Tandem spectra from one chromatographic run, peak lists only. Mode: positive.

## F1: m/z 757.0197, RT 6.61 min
<peaks>
- 753.597 9%
- 629.049 9%
- 621.112 10%
- 532.202 10%
- 316.952 9%
- 295.010 11%
- 185.076 19%
- 184.071 100%
- 138.056 10%
- 136.872 12%
</peaks>

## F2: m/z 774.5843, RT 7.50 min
<peaks>
- 717.433 8%
- 661.627 12%
- 550.819 8%
- 287.343 8%
- 273.204 8%
- 267.259 8%
- 195.007 10%
- 185.076 13%
- 184.071 100%
- 165.042 9%
</peaks>

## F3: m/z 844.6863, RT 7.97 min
<peaks>
- 783.577 13%
- 782.560 14%
- 661.618 25%
- 660.600 12%
- 263.135 12%
- 198.917 11%
- 185.080 20%
- 184.070 100%
- 104.101 12%
- 95.080 11%
</peaks>

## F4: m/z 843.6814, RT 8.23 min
<peaks>
- 840.659 14%
- 840.531 11%
- 784.578 15%
- 783.568 15%
- 698.461 11%
- 599.489 11%
- 579.539 13%
- 498.281 11%
- 264.258 10%
- 184.073 100%
</peaks>

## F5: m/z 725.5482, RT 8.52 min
<peaks>
- 725.553 31%
- 668.490 39%
- 667.485 29%
- 666.480 35%
- 544.507 28%
- 542.488 20%
- 185.076 40%
- 184.072 100%
- 146.980 31%
- 135.114 18%
</peaks>

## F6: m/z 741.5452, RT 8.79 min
<peaks>
- 741.545 41%
- 682.475 37%
- 605.553 21%
- 604.536 22%
- 603.533 81%
- 601.521 33%
- 556.512 22%
- 185.074 25%
- 184.071 100%
- 146.980 19%
</peaks>

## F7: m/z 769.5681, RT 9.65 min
<peaks>
- 766.594 13%
- 766.542 27%
- 758.565 17%
- 725.550 25%
- 711.524 12%
- 629.549 19%
- 628.531 33%
- 627.533 31%
- 341.303 13%
- 184.071 100%
</peaks>

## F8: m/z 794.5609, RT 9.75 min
<peaks>
- 735.495 21%
- 725.553 14%
- 666.481 20%
- 655.567 16%
- 652.532 17%
- 651.580 14%
- 606.551 21%
- 605.549 18%
- 184.073 100%
- 146.981 14%
</peaks>

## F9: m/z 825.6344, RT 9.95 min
<peaks>
- 825.632 14%
- 823.626 10%
- 764.543 14%
- 764.488 9%
- 687.738 10%
- 640.486 10%
- 305.979 62%
- 303.985 12%
- 184.071 100%
- 150.840 9%
</peaks>

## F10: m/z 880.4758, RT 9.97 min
<peaks>
- 880.469 21%
- 825.648 18%
- 810.591 19%
- 604.546 18%
- 603.538 22%
- 306.981 22%
- 305.984 100%
- 265.984 23%
- 184.070 21%
- 146.978 19%
</peaks>

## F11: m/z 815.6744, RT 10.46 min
<peaks>
- 635.609 12%
- 634.611 18%
- 619.614 13%
- 282.277 13%
- 264.265 47%
- 252.269 17%
- 207.997 14%
- 186.077 11%
- 185.073 23%
- 184.071 100%
</peaks>

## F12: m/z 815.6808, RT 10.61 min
<peaks>
- 813.624 23%
- 813.528 14%
- 812.618 11%
- 282.275 10%
- 264.267 40%
- 207.994 14%
- 185.074 29%
- 184.072 100%
- 164.005 15%
- 159.142 10%
</peaks>

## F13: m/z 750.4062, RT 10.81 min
<peaks>
- 748.560 22%
- 747.612 18%
- 712.377 34%
- 711.377 45%
- 710.387 50%
- 709.378 100%
- 606.554 17%
- 605.545 31%
- 185.077 20%
- 184.069 78%
</peaks>

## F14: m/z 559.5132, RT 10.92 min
<peaks>
- 559.513 100%
- 557.584 14%
- 367.182 8%
- 349.832 9%
- 278.180 8%
- 219.121 9%
- 177.111 9%
- 171.102 9%
- 170.040 8%
- 162.059 9%
</peaks>

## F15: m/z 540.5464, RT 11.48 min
<peaks>
- 540.547 100%
- 538.536 25%
- 481.278 22%
- 311.335 21%
- 284.285 29%
- 282.281 80%
- 207.131 21%
- 206.894 24%
- 193.825 25%
- 90.975 26%
</peaks>

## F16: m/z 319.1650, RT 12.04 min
<peaks>
- 319.164 100%
- 261.159 14%
- 260.119 12%
- 259.174 12%
- 258.113 11%
- 238.102 11%
- 237.113 14%
- 213.111 20%
- 180.980 12%
- 107.059 16%
</peaks>

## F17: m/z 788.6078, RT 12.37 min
<peaks>
- 786.589 15%
- 785.618 7%
- 649.508 7%
- 602.503 6%
- 302.976 6%
- 232.903 6%
- 211.089 6%
- 184.107 6%
- 184.071 100%
- 125.083 6%
</peaks>

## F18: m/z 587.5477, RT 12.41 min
<peaks>
- 587.548 100%
- 585.623 30%
- 585.536 19%
- 512.286 14%
- 451.400 17%
- 346.252 14%
- 283.261 17%
- 263.946 13%
- 226.960 14%
- 158.967 13%
</peaks>

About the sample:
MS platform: maXis
Run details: run type: blank
Title: 3D WinCF Tubes
